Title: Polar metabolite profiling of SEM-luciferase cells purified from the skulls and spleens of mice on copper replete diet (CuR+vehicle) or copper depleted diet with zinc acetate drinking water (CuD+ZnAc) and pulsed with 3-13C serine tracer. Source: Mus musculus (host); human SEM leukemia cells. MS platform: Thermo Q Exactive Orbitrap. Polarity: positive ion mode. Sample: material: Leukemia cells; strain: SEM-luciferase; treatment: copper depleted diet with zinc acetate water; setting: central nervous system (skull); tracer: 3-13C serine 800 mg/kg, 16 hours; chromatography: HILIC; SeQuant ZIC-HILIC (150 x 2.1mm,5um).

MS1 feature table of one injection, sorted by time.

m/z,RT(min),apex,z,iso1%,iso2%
155.068,5.02,6.5e5,-,-,-
144.080,5.02,5.1e5,-,-,-
150.064,5.02,3.8e5,-,-,-
130.061,5.02,2.0e5,-,-,-
179.063,5.02,1.9e5,-,-,-
150.063,5.04,3.1e5,-,-,-
140.044,5.04,2.4e5,-,-,-
858.402,5.04,2.4e5,-,-,-
381.152,5.04,1.7e5,-,-,-
133.079,5.04,1.7e5,-,-,-
144.138,5.04,1.2e5,-,-,-
172.106,5.04,1.2e5,-,-,-
206.093,5.04,1.1e5,-,-,-
123.080,5.04,1.1e5,-,-,-
334.099,5.04,9.9e4,-,-,-
158.082,5.04,9.9e4,-,-,-
158.190,5.04,9.5e4,-,-,-
378.151,5.06,1.2e5,-,-,-
384.291,5.06,1.2e5,-,-,-
736.510,5.06,1.2e5,-,-,-
117.057,5.06,9.8e4,-,-,-
213.158,5.06,9.6e4,-,-,-
754.539,5.06,9.6e4,-,-,-
97.076,5.10,4.1e5,-,-,-
204.132,5.10,2.5e5,-,-,-
122.071,5.10,2.1e5,-,-,-
200.183,5.10,1.6e5,-,-,-
256.169,5.10,1.6e5,-,-,-
216.083,5.10,1.3e5,-,-,-
228.119,5.10,1.2e5,-,-,-
199.143,5.10,1.2e5,-,-,-
190.107,5.10,1.2e5,-,-,-
477.920,5.10,1.1e5,-,-,-
156.078,5.10,1.0e5,-,-,-
770.533,5.10,9.7e4,-,-,-
338.143,5.12,1.4e5,-,-,-
186.112,5.12,1.1e5,-,-,-
175.109,5.12,9.4e4,-,-,-
138.054,5.14,3.4e5,-,-,-
120.060,5.14,1.4e5,-,-,-
355.324,5.16,1.2e5,-,-,-
413.370,5.16,1.0e5,-,-,-
157.169,5.18,4.4e5,-,-,-
137.070,5.18,1.5e5,-,-,-
297.231,5.18,1.2e5,-,-,-
240.191,5.18,9.6e4,-,-,-
221.110,5.20,8.7e5,-,-,-
73.076,5.20,8.3e5,-,-,-
112.086,5.20,6.4e5,-,-,-
167.081,5.20,5.9e5,-,-,-
72.044,5.20,5.4e5,-,-,-
97.076,5.20,5.3e5,-,-,-
234.092,5.20,3.1e5,-,-,-
147.076,5.20,1.7e5,-,-,-
120.069,5.20,1.7e5,-,-,-
138.066,5.20,1.6e5,-,-,-
161.091,5.20,1.5e5,-,-,-
149.070,5.20,1.4e5,-,-,-
139.086,5.20,1.4e5,-,-,-
171.076,5.20,1.3e5,-,-,-
386.143,5.20,1.3e5,-,-,-
413.955,5.20,1.2e5,-,-,-
89.996,5.20,1.1e5,-,-,-
149.059,5.20,1.1e5,-,-,-
326.994,5.20,8.6e4,-,-,-
516.004,5.22,8.8e5,1,26,-
306.087,5.22,1.8e5,-,-,-
244.087,5.22,1.6e5,-,-,-
120.061,5.22,1.5e5,-,-,-
420.296,5.23,1.2e5,-,-,-
290.231,5.23,1.2e5,-,-,-
227.172,5.23,9.3e4,-,-,-
354.211,5.23,9.2e4,-,-,-
109.101,5.25,9.9e4,-,-,-
295.142,5.25,9.8e4,-,-,-
130.163,5.27,1.3e5,-,-,-
165.113,5.27,1.2e5,-,-,-
439.356,5.27,1.1e5,-,-,-
215.136,5.27,1.1e5,-,-,-
443.309,5.27,9.0e4,-,-,-
332.317,5.27,8.9e4,-,-,-
162.075,5.29,1.0e5,-,-,-
547.975,5.31,6.2e5,1,22,-
120.070,5.31,1.9e5,-,-,-
121.062,5.31,1.3e5,-,-,-
556.408,5.31,1.3e5,-,-,-
408.091,5.31,1.3e5,-,-,-
299.150,5.31,1.2e5,-,-,-
528.369,5.31,1.2e5,-,-,-
445.309,5.31,1.1e5,-,-,-
752.373,5.31,9.7e4,-,-,-
356.151,5.31,9.4e4,-,-,-
84.044,5.33,7.5e5,-,-,-
112.050,5.33,3.3e5,-,-,-
751.378,5.33,9.8e4,-,-,-
203.137,5.33,8.4e4,-,-,-
201.086,5.35,6.7e5,-,-,-
410.051,5.35,6.7e5,-,-,-
119.081,5.35,5.4e5,-,-,-
73.076,5.35,5.2e5,-,-,-
138.076,5.35,4.6e5,-,-,-
428.059,5.35,3.6e5,-,-,-
249.102,5.35,2.9e5,-,-,-
396.072,5.35,2.7e5,-,-,-
305.145,5.35,1.4e5,-,-,-
134.081,5.35,1.3e5,-,-,-
126.066,5.35,1.3e5,-,-,-
189.086,5.35,1.3e5,-,-,-
210.110,5.35,1.1e5,-,-,-
183.076,5.35,1.1e5,-,-,-
131.155,5.35,9.9e4,-,-,-
126.054,5.35,9.6e4,-,-,-
141.065,5.37,3.6e5,-,-,-
217.079,5.37,1.6e5,-,-,-
174.075,5.37,1.3e5,-,-,-
792.573,5.37,1.2e5,-,-,-
238.195,5.37,1.2e5,-,-,-
275.066,5.39,1.1e5,-,-,-
90.055,5.43,4.6e5,-,-,-
102.051,5.43,1.6e5,-,-,-
130.153,5.43,1.2e5,-,-,-
163.132,5.43,9.5e4,-,-,-
143.081,5.45,8.6e5,-,-,-
159.076,5.45,2.5e5,-,-,-
158.117,5.45,2.2e5,-,-,-
214.069,5.45,1.6e5,-,-,-
193.053,5.45,1.4e5,-,-,-
320.065,5.45,1.3e5,-,-,-
234.144,5.45,9.1e4,-,-,-
210.059,5.47,3.1e5,-,-,-
846.413,5.47,1.1e5,-,-,-
234.072,5.47,9.5e4,-,-,-
136.021,5.48,2.0e5,-,-,-
196.096,5.48,1.2e5,-,-,-
233.061,5.48,9.4e4,-,-,-
299.150,5.48,9.0e4,-,-,-
211.178,5.50,1.5e5,-,-,-
461.946,5.50,1.2e5,-,-,-
120.061,5.50,1.2e5,-,-,-
160.096,5.50,1.1e5,-,-,-
752.374,5.50,9.9e4,-,-,-
131.085,5.52,1.0e5,-,-,-
174.039,5.56,7.4e5,-,-,-
384.058,5.56,7.3e5,-,-,-
258.053,5.56,7.0e5,-,-,-
444.018,5.56,6.7e5,-,-,-
365.064,5.56,6.6e5,-,-,-
104.070,5.56,6.3e5,-,-,-
459.949,5.56,5.3e5,1,30,-
329.047,5.56,5.0e5,-,-,-
293.088,5.56,4.9e5,-,-,-
165.086,5.56,4.7e5,-,-,-
250.086,5.56,4.1e5,-,-,-
249.102,5.56,3.8e5,-,-,-
215.064,5.56,3.6e5,-,-,-
219.094,5.56,3.2e5,-,-,-
166.070,5.56,2.6e5,-,-,-
146.044,5.56,2.6e5,-,-,-
232.077,5.56,2.2e5,-,-,-
198.086,5.56,1.8e5,-,-,-
115.050,5.56,1.6e5,-,-,-
191.065,5.56,1.6e5,-,-,-
278.077,5.56,1.6e5,-,-,-
116.143,5.56,1.4e5,-,-,-
146.081,5.56,1.3e5,-,-,-
153.065,5.56,1.2e5,-,-,-
282.123,5.56,1.1e5,-,-,-
149.063,5.56,1.0e5,-,-,-
217.167,5.56,1.0e5,-,-,-
222.146,5.56,9.8e4,-,-,-
196.060,5.56,9.8e4,-,-,-
186.148,5.56,9.0e4,-,-,-
172.060,5.56,8.4e4,-,-,-
398.955,5.58,1.2e5,-,-,-
119.085,5.60,1.3e5,-,-,-
420.296,5.60,1.0e5,-,-,-
527.401,5.60,1.0e5,-,-,-
152.056,5.62,1.6e5,-,-,-
131.089,5.62,9.8e4,-,-,-
182.189,5.66,4.6e5,-,-,-
500.972,5.66,1.8e5,-,-,-
262.084,5.66,1.2e5,-,-,-
162.008,5.66,1.1e5,-,-,-
102.091,5.66,1.0e5,-,-,-
477.957,5.66,8.6e4,-,-,-
126.127,5.66,8.3e4,-,-,-
185.164,5.68,4.1e5,-,-,-
119.016,5.68,2.9e5,-,-,-
225.193,5.68,1.5e5,-,-,-
476.277,5.68,8.9e4,-,-,-
753.488,5.68,8.7e4,-,-,-
708.480,5.68,8.4e4,-,-,-
118.081,5.72,2.1e5,-,-,-
275.066,5.72,1.2e5,-,-,-
144.138,5.72,1.0e5,-,-,-
736.510,5.72,9.9e4,-,-,-
134.117,5.74,3.1e5,-,-,-
354.211,5.74,9.3e4,-,-,-
319.050,5.74,8.3e4,-,-,-
160.132,5.75,4.7e5,-,-,-
118.090,5.75,2.2e5,-,-,-
282.110,5.75,1.8e5,-,-,-
151.096,5.75,1.1e5,-,-,-
702.504,5.75,1.0e5,-,-,-
199.143,5.77,9.0e4,-,-,-
128.034,5.79,1.3e5,-,-,-
200.183,5.79,1.2e5,-,-,-
234.072,5.79,9.5e4,-,-,-
116.065,5.81,3.9e5,-,-,-
172.140,5.83,9.1e4,-,-,-
77.091,5.85,7.7e5,-,-,-
179.125,5.85,3.1e5,-,-,-
118.081,5.85,2.6e5,-,-,-
123.096,5.85,1.4e5,-,-,-
261.061,5.85,1.1e5,-,-,-
123.116,5.85,8.6e4,-,-,-
852.860,5.87,4.4e5,1,41,28
128.143,5.87,3.8e5,-,-,-
456.891,5.87,1.3e5,-,-,-
137.065,5.87,1.3e5,-,-,-
858.868,5.89,1.6e5,-,-,-
244.073,5.89,1.4e5,-,-,-
500.341,5.89,1.1e5,-,-,-
441.921,5.89,1.1e5,-,-,-
240.104,5.89,1.1e5,-,-,-
929.963,5.89,1.0e5,-,-,-
461.332,5.91,3.3e5,1,21,-
513.052,5.91,1.5e5,-,-,-
215.136,5.91,1.1e5,-,-,-
126.054,5.91,8.9e4,-,-,-
206.075,5.93,6.6e5,-,-,-
118.122,5.93,3.4e5,-,-,-
116.105,5.93,2.3e5,-,-,-
116.062,5.93,2.1e5,-,-,-
224.085,5.93,2.0e5,-,-,-
242.218,5.93,1.6e5,-,-,-
382.323,5.93,1.4e5,-,-,-
533.993,5.93,1.2e5,-,-,-
208.073,5.93,1.1e5,-,-,-
183.061,5.95,6.4e5,-,-,-
157.169,5.95,4.0e5,-,-,-
166.051,5.95,3.7e5,-,-,-
443.279,5.95,3.7e5,-,-,-
429.264,5.95,3.7e5,-,-,-
124.024,5.95,2.4e5,-,-,-
118.082,5.95,2.4e5,-,-,-
457.295,5.95,1.8e5,-,-,-
116.079,5.95,1.8e5,-,-,-
116.060,5.95,1.5e5,-,-,-
804.912,5.95,1.4e5,-,-,-
445.310,5.95,1.1e5,-,-,-
287.242,5.95,1.1e5,-,-,-
142.034,5.95,9.1e4,-,-,-
370.149,5.97,1.5e5,-,-,-
408.949,5.97,1.4e5,-,-,-
180.137,5.97,1.4e5,-,-,-
415.251,5.97,1.0e5,-,-,-
514.281,5.97,1.0e5,-,-,-
439.199,5.97,9.8e4,-,-,-
239.083,5.99,2.6e5,-,-,-
185.058,5.99,1.1e5,-,-,-
96.080,5.99,1.1e5,-,-,-
213.158,5.99,1.1e5,-,-,-
231.129,5.99,1.1e5,-,-,-
226.119,6.00,6.2e5,-,-,-
214.226,6.00,1.5e5,-,-,-
388.968,6.00,1.4e5,-,-,-
410.051,6.02,8.2e5,-,-,-
286.130,6.02,6.5e5,-,-,-
117.067,6.02,6.2e5,-,-,-
428.059,6.02,2.8e5,-,-,-
304.139,6.02,2.6e5,-,-,-
157.096,6.02,2.6e5,-,-,-
200.091,6.02,2.6e5,-,-,-
396.373,6.02,1.4e5,-,-,-
201.159,6.02,1.1e5,-,-,-
270.140,6.02,1.0e5,-,-,-
75.075,6.04,3.9e5,-,-,-
806.910,6.04,2.7e5,1,43,-
174.127,6.06,1.3e5,-,-,-
404.097,6.06,1.1e5,-,-,-
144.138,6.06,1.0e5,-,-,-
198.075,6.06,9.8e4,-,-,-
116.037,6.08,3.5e5,-,-,-
273.064,6.08,2.7e5,-,-,-
116.077,6.08,2.6e5,-,-,-
176.127,6.08,2.3e5,-,-,-
138.054,6.08,1.6e5,-,-,-
176.992,6.08,1.4e5,-,-,-
578.118,6.08,1.3e5,-,-,-
120.044,6.08,1.2e5,-,-,-
433.306,6.08,1.2e5,-,-,-
483.379,6.08,1.0e5,-,-,-
636.007,6.10,2.4e5,-,-,-
116.036,6.12,3.4e5,-,-,-
121.081,6.12,3.3e5,-,-,-
518.223,6.12,3.1e5,-,-,-
71.068,6.12,2.1e5,-,-,-
173.200,6.12,1.9e5,-,-,-
187.071,6.12,1.5e5,-,-,-
314.111,6.12,1.5e5,-,-,-
158.081,6.12,1.2e5,-,-,-
473.235,6.12,9.4e4,-,-,-
426.346,6.14,3.1e5,-,-,-
187.107,6.14,1.8e5,-,-,-
172.060,6.14,1.7e5,-,-,-
357.198,6.14,1.2e5,-,-,-
366.986,6.16,3.7e5,-,-,-
182.047,6.16,3.4e5,-,-,-
780.447,6.16,1.1e5,-,-,-
213.085,6.16,9.5e4,-,-,-
140.034,6.16,9.4e4,-,-,-
116.065,6.18,4.8e5,-,-,-
359.237,6.18,2.3e5,-,-,-
343.243,6.18,2.2e5,-,-,-
258.101,6.18,1.8e5,-,-,-
559.965,6.18,1.3e5,-,-,-
429.976,6.18,1.2e5,-,-,-
433.083,6.18,1.0e5,-,-,-
139.050,6.20,1.0e6,-,-,-
157.060,6.20,8.5e5,-,-,-
229.150,6.20,7.9e5,-,-,-
155.010,6.20,6.3e5,-,-,-
257.071,6.20,5.9e5,-,-,-
202.070,6.20,5.6e5,-,-,-
384.134,6.20,5.6e5,-,-,-
786.133,6.20,5.1e5,1,26,-
194.047,6.20,5.1e5,-,-,-
542.926,6.20,4.0e5,-,-,-
217.115,6.20,2.1e5,-,-,-
117.077,6.20,1.9e5,-,-,-
283.123,6.20,1.9e5,-,-,-
323.066,6.20,1.8e5,-,-,-
457.086,6.20,1.8e5,-,-,-
297.123,6.20,1.6e5,-,-,-
261.137,6.20,1.6e5,-,-,-
386.143,6.20,1.5e5,-,-,-
469.371,6.20,1.1e5,-,-,-
118.074,6.22,7.6e5,-,-,-
303.071,6.22,4.6e5,-,-,-
206.100,6.22,4.1e5,-,-,-
410.947,6.22,3.3e5,-,-,-
184.060,6.22,3.1e5,-,-,-
955.318,6.22,2.8e5,-,-,-
189.122,6.22,2.5e5,-,-,-
363.075,6.22,2.4e5,-,-,-
244.088,6.22,2.3e5,-,-,-
159.148,6.22,2.3e5,-,-,-
217.079,6.22,2.2e5,-,-,-
673.003,6.22,1.7e5,-,-,-
119.084,6.22,1.3e5,-,-,-
242.170,6.22,1.3e5,-,-,-
124.039,6.22,1.2e5,-,-,-
214.069,6.22,1.0e5,-,-,-
814.431,6.23,3.9e5,1,59,-
103.038,6.23,2.1e5,-,-,-
347.081,6.23,2.0e5,-,-,-
375.072,6.23,1.8e5,-,-,-
219.016,6.23,1.8e5,-,-,-
164.070,6.23,1.3e5,-,-,-
478.145,6.25,8.0e5,2,50,-
146.980,6.25,4.7e5,-,-,-
160.096,6.25,3.8e5,-,-,-
501.360,6.25,3.4e5,-,-,-
126.102,6.25,3.3e5,-,-,-
118.077,6.25,2.4e5,-,-,-
203.061,6.25,1.9e5,-,-,-
137.059,6.25,1.8e5,-,-,-
556.409,6.25,1.7e5,-,-,-
97.076,6.27,1.0e6,-,-,-
101.070,6.27,9.6e5,-,-,-
185.091,6.27,8.6e5,-,-,-
209.043,6.27,6.4e5,-,-,-
113.023,6.27,5.3e5,-,-,-
499.037,6.27,5.3e5,-,-,-
121.064,6.27,4.7e5,-,-,-
485.041,6.27,4.6e5,-,-,-
778.485,6.27,4.6e5,1,70,-
442.074,6.27,4.3e5,-,-,-
125.070,6.27,4.1e5,-,-,-
173.081,6.27,4.1e5,-,-,-
811.572,6.27,3.9e5,-,-,-
555.079,6.27,3.8e5,-,-,-
480.086,6.27,3.6e5,-,-,-
167.081,6.27,3.5e5,-,-,-
344.212,6.27,3.3e5,-,-,-
569.075,6.27,3.1e5,-,-,-
144.096,6.27,3.0e5,-,-,-
171.089,6.27,2.7e5,-,-,-
185.044,6.27,2.7e5,-,-,-
358.351,6.27,2.7e5,-,-,-
442.338,6.27,2.5e5,-,-,-
350.310,6.27,2.4e5,-,-,-
110.071,6.27,2.3e5,-,-,-
349.060,6.27,2.2e5,-,-,-
327.018,6.27,2.0e5,-,-,-
150.997,6.27,2.0e5,-,-,-
472.310,6.27,1.8e5,-,-,-
91.054,6.27,1.8e5,-,-,-
156.101,6.27,1.7e5,-,-,-
